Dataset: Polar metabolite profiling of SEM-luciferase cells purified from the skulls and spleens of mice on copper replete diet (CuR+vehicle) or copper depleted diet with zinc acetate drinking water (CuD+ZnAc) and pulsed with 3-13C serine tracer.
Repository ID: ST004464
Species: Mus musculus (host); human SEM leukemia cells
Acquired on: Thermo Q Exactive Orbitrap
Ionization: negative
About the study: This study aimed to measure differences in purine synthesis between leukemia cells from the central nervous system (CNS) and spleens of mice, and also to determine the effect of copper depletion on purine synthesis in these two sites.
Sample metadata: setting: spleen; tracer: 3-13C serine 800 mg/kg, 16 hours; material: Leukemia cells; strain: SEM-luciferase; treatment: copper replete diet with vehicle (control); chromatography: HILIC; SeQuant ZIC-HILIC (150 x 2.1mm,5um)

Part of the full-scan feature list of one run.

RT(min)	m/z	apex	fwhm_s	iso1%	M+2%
14.73	114.935	7.9e4	81	-	-
14.75	155.989	1.1e5	24	-	-
14.75	715.945	1.0e5	29	-	-
14.75	127.077	8.0e4	62	-	-
14.77	116.021	8.8e4	61	-	-
14.77	187.120	7.7e4	21	-	-
14.79	381.971	1.7e5	38	-	-
14.79	136.892	1.2e5	66	-	-
14.79	356.027	9.1e4	19	-	-
14.81	273.884	1.2e5	59	-	-
14.81	167.035	8.1e4	88	-	-
14.81	163.040	7.4e4	40	-	-
14.85	175.017	1.4e5	33	-	-
14.85	341.197	8.1e4	52	-	-
14.85	130.015	7.7e4	54	-	-
14.87	195.906	3.5e5	152	-	-
14.87	531.977	9.3e4	25	-	-
14.90	373.042	1.8e5	14	-	-
14.92	178.015	7.6e4	88	-	-
14.94	157.062	9.2e4	91	-	-
14.94	94.984	7.9e4	9	-	-
14.96	138.020	1.0e6	6	-	-
14.96	293.140	8.6e4	101	-	-
14.98	99.009	1.1e6	7	-	-
14.98	153.991	1.1e5	11	-	-
15.00	145.015	1.4e6	22	-	-
15.00	254.982	9.5e5	15	-	-
15.00	112.988	4.8e5	11	-	-
15.00	139.052	9.9e4	119	-	-
15.00	198.000	8.0e4	20	-	-
15.04	111.009	1.5e6	5	-	-
15.04	115.004	8.5e5	12	-	-
15.04	209.010	8.2e4	15	-	-
15.04	285.208	8.1e4	41	-	-
15.04	206.164	8.1e4	46	-	-
15.06	125.900	1.7e5	22	-	-
15.08	175.033	1.2e5	15	-	-
15.08	215.093	9.2e4	91	-	-
15.08	150.056	7.4e4	22	-	-
15.10	313.878	1.5e5	39	-	-
15.12	95.025	7.4e4	46	-	-
15.14	94.982	1.4e5	7	-	-
15.14	217.072	7.5e4	64	-	-
15.16	125.900	1.6e5	7	-	-
15.16	207.024	1.0e5	120	-	-
15.16	100.012	7.7e4	132	-	-
15.18	145.015	1.1e6	14	-	-
15.18	112.988	5.4e5	13	-	-
15.18	311.881	2.0e5	28	-	-
15.18	154.004	1.1e5	25	-	-
15.18	225.041	8.4e4	60	-	-
15.18	131.072	8.1e4	85	-	-
15.20	426.956	1.2e6	24	-	-
15.20	155.000	8.6e5	44	-	-
15.22	215.978	4.7e5	36	-	-
15.22	197.979	1.8e5	16	-	-
15.22	204.977	1.5e5	15	-	-
15.22	292.983	1.0e5	22	-	-
15.22	390.033	9.8e4	26	-	-
15.22	167.994	9.8e4	31	-	-
15.24	106.996	3.4e6	9	-	-
15.24	212.974	3.1e5	20	-	-
15.24	183.971	2.0e5	18	-	-
15.24	156.996	9.7e4	71	-	-
15.24	411.006	7.8e4	8	-	-
15.24	325.911	7.7e4	20	-	-
15.26	96.970	1.3e6	78	-	-
15.26	378.989	8.5e5	19	15	-
15.26	414.963	9.9e4	25	-	-
15.26	411.014	8.7e4	13	-	-
15.26	109.030	7.5e4	62	-	-
15.26	184.979	7.4e4	9	-	-
15.28	454.924	1.1e5	15	-	-
15.28	275.980	9.2e4	32	-	-
15.28	116.072	8.5e4	100	-	-
15.28	191.057	8.2e4	73	-	-
15.30	155.000	8.7e5	6	-	-
15.30	167.976	3.8e5	19	15	-
15.30	432.943	2.4e5	20	-	-
15.30	427.959	2.2e5	24	-	-
15.30	428.951	1.3e5	18	-	-
15.30	215.986	9.3e4	34	-	-
15.30	410.738	7.7e4	21	-	-
15.32	510.886	2.0e5	19	-	-
15.32	216.982	1.7e5	21	-	-
15.32	319.970	1.4e5	18	-	-
15.32	414.952	1.1e5	14	-	-
15.32	102.742	1.0e5	21	-	-
15.32	211.966	9.8e4	18	-	-
15.32	216.015	8.4e4	33	-	-
15.32	215.057	7.5e4	97	-	-
15.32	139.040	7.4e4	31	-	-
15.34	366.971	6.0e5	27	22	12
15.34	168.984	3.8e5	25	-	-
15.34	125.900	1.6e5	11	-	-
15.34	199.098	7.6e4	100	-	-
15.36	138.020	1.1e6	51	-	-
15.36	410.932	3.6e5	21	-	-
15.36	410.938	3.2e5	13	-	-
15.36	153.990	1.4e5	14	-	-
15.36	91.040	1.2e5	26	-	-
15.36	105.976	1.2e5	20	-	-
15.38	155.000	8.6e5	49	-	-
15.38	322.981	6.1e5	21	15	-
15.39	202.073	8.8e4	131	-	-
15.39	286.921	7.8e4	20	-	-
15.41	112.988	4.6e5	9	-	-
15.41	197.978	1.8e5	32	-	-
15.43	111.009	1.4e6	14	-	-
15.43	154.004	1.1e5	29	-	-
15.43	175.017	1.0e5	7	-	-
15.47	197.978	2.0e5	24	-	-
15.49	80.965	1.4e6	99	-	-
15.49	99.009	1.2e6	60	-	-
15.49	155.000	9.2e5	48	-	-
15.49	153.991	1.1e5	24	-	-
15.49	127.077	8.8e4	44	-	-
15.51	228.999	1.3e5	12	-	-
15.51	341.197	8.3e4	68	-	-
15.51	227.093	7.9e4	13	-	-
15.51	170.046	7.6e4	108	-	-
15.53	444.949	4.4e5	24	18	14
15.53	98.956	7.8e4	45	-	-
15.55	245.954	2.8e5	25	-	-
15.55	201.041	8.8e4	54	-	-
15.57	125.900	1.7e5	18	-	-
15.57	154.002	7.9e4	19	-	-
15.57	175.031	7.5e4	11	-	-
15.59	111.009	1.5e6	16	-	-
15.59	165.997	8.7e4	26	-	-
15.61	112.988	4.9e5	15	-	-
15.61	225.004	2.5e5	33	-	-
15.61	241.036	8.6e4	66	-	-
15.61	276.017	8.5e4	25	-	-
15.61	215.093	8.0e4	42	-	-
15.65	141.002	1.5e6	19	7	-
15.65	184.992	3.8e5	21	-	-
15.65	231.993	1.7e5	16	-	-
15.65	335.008	1.5e5	22	-	-
15.65	254.920	7.5e4	7	-	-
15.67	271.988	6.1e5	15	-	-
15.67	351.003	9.7e4	15	-	-
15.69	197.979	2.0e5	14	-	-
15.69	382.966	1.9e5	35	-	-
15.69	198.000	7.9e4	33	-	-
15.71	365.009	1.1e5	15	-	-
15.73	132.868	2.2e5	154	-	-
15.73	444.966	1.2e5	20	-	-
15.75	112.988	4.6e5	6	-	-
15.75	94.983	1.5e5	7	-	-
15.79	408.004	2.4e5	19	-	-
15.79	150.056	7.4e4	87	-	-
15.83	197.978	1.9e5	31	-	-
15.83	395.950	1.9e5	19	-	-
15.83	197.980	1.7e5	12	-	-
15.83	205.036	7.4e4	7	-	-
15.85	134.865	1.5e5	82	-	-
15.87	389.476	5.5e5	28	-	-
15.87	390.475	1.1e5	35	-	-
15.89	94.983	1.0e5	12	-	-
15.89	499.150	8.1e4	55	-	-
15.92	138.020	1.1e6	8	-	-
15.92	177.020	8.0e4	138	-	-
15.94	389.977	1.6e5	21	-	-
15.94	153.992	1.1e5	9	-	-
15.94	94.984	9.1e4	11	-	-
15.96	779.963	2.8e5	26	43	20
15.96	352.015	8.5e4	27	-	-
15.96	206.046	8.2e4	88	-	-
16.02	111.009	1.4e6	14	-	-
16.02	125.900	1.8e5	9	-	-
16.04	94.993	4.9e5	154	-	-
16.04	390.983	9.7e4	57	-	-
16.04	154.003	9.4e4	12	-	-
16.06	106.996	3.3e6	32	-	-
16.10	104.035	8.5e4	47	-	-
16.12	138.020	1.0e6	26	-	-
16.14	261.967	2.8e5	20	-	-
16.14	209.976	7.7e4	55	-	-
16.16	94.983	1.3e5	14	-	-
16.18	367.008	7.8e4	97	-	-
16.20	328.926	2.2e5	110	-	-
16.20	353.976	1.3e5	24	-	-
16.22	365.983	1.1e5	20	-	-
16.22	350.862	9.3e4	58	-	-
16.22	154.004	9.2e4	19	-	-
16.22	183.000	8.0e4	27	-	-
16.24	111.009	1.4e6	6	-	-
16.26	231.975	1.6e5	27	-	-
16.28	106.041	2.4e5	7	-	-
16.28	175.033	1.0e5	19	-	-
16.28	210.932	9.8e4	78	-	-
16.28	286.912	8.5e4	80	-	-
16.30	125.901	1.9e5	12	-	-
16.32	155.000	6.7e5	9	-	-
16.32	381.989	5.0e5	20	20	-
16.34	111.009	1.4e6	9	-	-
16.34	96.970	1.1e6	11	-	-
16.34	175.017	1.0e5	31	-	-
16.38	154.003	1.1e5	24	-	-
16.40	406.904	1.7e5	50	-	-
16.40	485.135	8.3e4	66	-	-
16.42	106.996	2.9e6	7	-	-
16.42	125.900	1.6e5	9	-	-
16.43	208.935	2.0e5	106	-	-
16.43	271.228	8.0e4	45	-	-
16.43	105.936	7.5e4	20	-	-
16.47	155.000	7.0e5	17	-	-
16.47	139.040	7.5e4	37	-	-
16.51	175.033	9.7e4	31	-	-
16.53	96.970	1.1e6	14	-	-
16.53	112.988	4.0e5	11	-	-
16.53	235.954	2.6e5	103	-	-
16.55	155.000	7.2e5	19	-	-
16.55	153.991	1.1e5	28	-	-
16.57	197.980	1.4e5	12	-	-
16.59	313.932	2.4e5	97	-	-
16.61	94.983	1.1e5	38	-	-
16.63	106.996	3.1e6	12	-	-
16.67	111.009	1.4e6	20	-	-
16.67	112.988	4.0e5	8	-	-
16.67	396.972	1.1e5	6	-	-
16.69	80.965	1.3e6	8	-	-
16.75	425.972	2.5e5	18	-	-
16.75	228.994	1.9e5	38	-	-
16.75	197.978	1.9e5	51	-	-
16.75	175.017	1.1e5	36	-	-
16.75	153.991	1.0e5	45	-	-
16.77	112.988	4.2e5	9	-	-
16.79	158.976	8.5e4	17	-	-
16.81	401.961	2.2e5	19	-	-
16.81	125.900	2.0e5	37	-	-
16.89	138.020	1.0e6	31	-	-
16.91	106.996	3.0e6	22	-	-
16.91	80.965	1.3e6	20	-	-
16.91	99.009	1.1e6	45	-	-
16.91	155.000	6.8e5	26	-	-
16.93	96.978	4.0e5	112	-	-
16.99	96.970	1.1e6	32	-	-
16.99	112.988	4.5e5	14	-	-
16.99	220.147	7.8e4	105	-	-
17.01	111.009	1.4e6	22	-	-
17.07	268.977	8.0e4	31	-	-
17.10	197.978	1.7e5	32	-	-
17.12	112.988	4.4e5	8	-	-
17.12	197.979	1.6e5	15	-	-
17.14	125.900	1.8e5	11	-	-
17.22	125.900	1.7e5	12	-	-
17.26	106.041	1.8e5	6	-	-
17.30	155.000	6.9e5	20	-	-
17.30	112.988	3.7e5	12	-	-
17.32	80.965	1.3e6	18	-	-
